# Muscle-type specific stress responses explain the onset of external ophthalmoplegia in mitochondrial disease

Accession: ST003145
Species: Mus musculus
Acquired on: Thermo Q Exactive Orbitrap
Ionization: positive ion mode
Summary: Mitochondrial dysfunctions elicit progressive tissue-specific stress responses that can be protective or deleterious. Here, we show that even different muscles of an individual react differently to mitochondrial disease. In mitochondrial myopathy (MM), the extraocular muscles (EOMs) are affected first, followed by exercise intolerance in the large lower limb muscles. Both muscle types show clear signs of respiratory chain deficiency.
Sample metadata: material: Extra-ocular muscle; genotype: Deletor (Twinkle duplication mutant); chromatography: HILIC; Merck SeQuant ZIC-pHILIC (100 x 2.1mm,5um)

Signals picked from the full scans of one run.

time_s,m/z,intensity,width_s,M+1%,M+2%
5,74.096,1.7e7,7,-,-
56,83.060,2.6e6,24,-,-
59,74.096,5.0e6,27,-,-
60,83.060,2.5e6,13,-,-
61,118.086,5.6e6,45,-,-
61,74.096,4.3e6,6,-,-
77,83.060,2.4e6,11,-,-
84,83.060,2.6e6,18,-,-
97,74.096,4.4e6,13,-,-
102,118.086,8.1e6,42,-,-
110,118.086,7.8e6,8,-,-
120,118.086,7.9e6,11,-,-
125,79.384,5.4e6,5,-,-
128,714.468,2.1e8,15,45,11
128,79.384,9.7e6,13,-,-
128,680.480,9.6e6,12,45,11
128,536.165,6.3e6,13,47,30
128,79.495,4.2e6,14,-,-
128,663.453,2.8e6,12,49,10
129,79.383,3.8e6,12,-,-
133,316.284,1.5e7,15,18,2
134,281.247,5.9e6,23,-,-
134,159.076,2.5e6,19,-,-
135,299.258,3.6e7,16,19,2
135,271.227,9.7e6,14,19,-
135,502.316,9.2e6,19,36,6
135,330.264,8.1e6,12,19,-
135,416.228,5.1e6,13,26,-
136,313.237,6.4e6,15,19,-
136,288.253,3.4e6,19,17,-
136,430.243,3.3e6,15,-,-
137,297.242,7.3e6,16,21,-
137,295.227,7.1e6,16,21,-
137,311.258,5.4e6,20,20,-
138,338.342,7.5e7,27,24,3
138,323.222,4.0e6,19,-,-
138,330.300,3.9e6,20,25,-
138,279.232,3.5e6,19,19,-
138,355.368,3.4e6,26,24,-
138,285.206,3.4e6,12,20,-
138,309.242,3.2e6,19,23,-
138,302.233,2.8e6,27,-,-
140,454.291,1.2e7,21,-,-
140,675.676,1.0e7,19,52,-
140,348.311,6.7e6,17,-,-
140,313.274,6.6e6,19,19,-
140,331.284,5.8e6,20,21,-
140,352.321,3.7e6,19,24,-
140,390.323,3.4e6,15,22,-
140,373.295,3.1e6,17,19,-
140,344.279,2.8e6,17,-,-
140,327.253,2.8e6,17,18,-
141,390.311,1.2e7,22,25,37
141,336.326,7.7e6,20,23,7
141,355.284,3.2e6,20,-,-
141,307.227,3.0e6,20,20,-
141,325.237,2.6e6,19,19,-
141,267.195,2.6e6,17,28,-
142,329.269,3.2e6,16,15,-
142,269.211,2.7e6,14,-,-
143,310.310,3.9e6,31,21,-
143,322.238,3.0e6,21,21,-
143,455.294,3.0e6,19,-,-
144,270.083,8.0e6,13,8,9
144,290.196,6.0e6,15,-,-
145,485.358,3.2e6,17,31,-
145,258.243,2.9e6,19,18,-
145,241.180,2.8e6,19,17,-
145,276.181,2.6e6,19,-,-
147,227.164,4.9e6,24,17,-
147,241.143,3.0e6,17,19,-
147,310.222,3.0e6,14,-,-
147,279.180,2.8e6,14,18,25
147,230.175,2.7e6,28,-,-
148,213.149,5.4e6,17,15,-
148,296.207,3.4e6,14,-,-
148,393.251,3.4e6,17,-,-
148,243.159,2.5e6,16,-,-
149,316.212,4.5e7,17,17,2
149,326.254,3.5e6,14,-,-
149,216.159,2.9e6,34,24,-
150,243.183,1.3e7,26,26,-
150,309.227,4.6e6,14,16,-
150,235.154,4.0e6,13,12,21
150,230.211,3.3e6,20,-,-
150,181.122,3.1e6,20,-,-
150,225.148,2.5e6,19,-,-
151,199.133,5.2e6,16,12,-
151,185.117,3.9e6,28,11,-
151,250.180,3.4e6,23,-,-
151,221.138,3.0e6,15,-,-
152,228.196,1.1e7,21,13,-
152,211.169,2.8e6,21,-,-
154,268.191,7.9e6,19,15,-
154,202.180,6.2e6,22,11,-
154,229.143,2.9e6,17,-,-
154,278.152,2.8e6,15,-,-
155,251.185,2.9e7,13,13,-
155,211.133,2.5e6,21,-,-
156,244.191,1.2e7,12,14,-
